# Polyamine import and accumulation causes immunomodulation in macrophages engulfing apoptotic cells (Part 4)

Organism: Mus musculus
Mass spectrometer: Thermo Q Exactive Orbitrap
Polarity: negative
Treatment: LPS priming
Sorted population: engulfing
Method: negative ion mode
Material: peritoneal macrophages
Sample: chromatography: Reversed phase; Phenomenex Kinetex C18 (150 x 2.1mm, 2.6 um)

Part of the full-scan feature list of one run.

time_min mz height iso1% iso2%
0.58 778.853 9.5e4 - -
0.58 130.956 7.6e4 - -
0.58 402.994 7.4e4 - -
0.58 525.903 7.1e4 - -
0.58 304.846 6.9e4 - -
0.58 72.771 6.7e4 - -
0.58 273.073 6.6e4 - -
0.58 477.835 6.1e4 - -
0.58 858.700 5.7e4 - -
0.58 606.073 5.3e4 - -
0.58 188.858 4.5e4 - -
0.58 282.962 4.5e4 - -
0.58 187.071 4.1e4 - -
0.58 196.932 3.1e4 - -
0.58 111.007 1.3e5 - -
0.58 662.914 1.2e5 - -
0.58 115.002 1.1e5 - -
0.58 273.038 8.2e4 - -
0.58 275.088 5.8e4 - -
0.58 487.036 5.6e4 - -
0.58 294.849 5.0e4 - -
0.58 144.029 3.9e4 - -
0.58 168.040 3.8e4 - -
0.58 153.029 3.0e4 - -
0.59 738.910 1.3e5 - -
0.59 449.974 7.7e4 - -
0.59 818.913 6.2e4 - -
0.59 164.045 5.9e4 - -
0.59 740.906 5.9e4 - -
0.59 93.008 4.1e4 - -
0.59 528.828 3.7e4 - -
0.59 115.989 2.9e4 - -
0.59 626.804 6.3e4 - -
0.59 918.729 5.5e4 - -
0.59 442.016 5.1e4 - -
0.59 190.038 3.6e4 - -
0.59 166.061 3.1e4 - -
0.60 546.948 5.5e4 - -
0.60 310.994 3.7e4 - -
0.60 266.967 1.7e5 - -
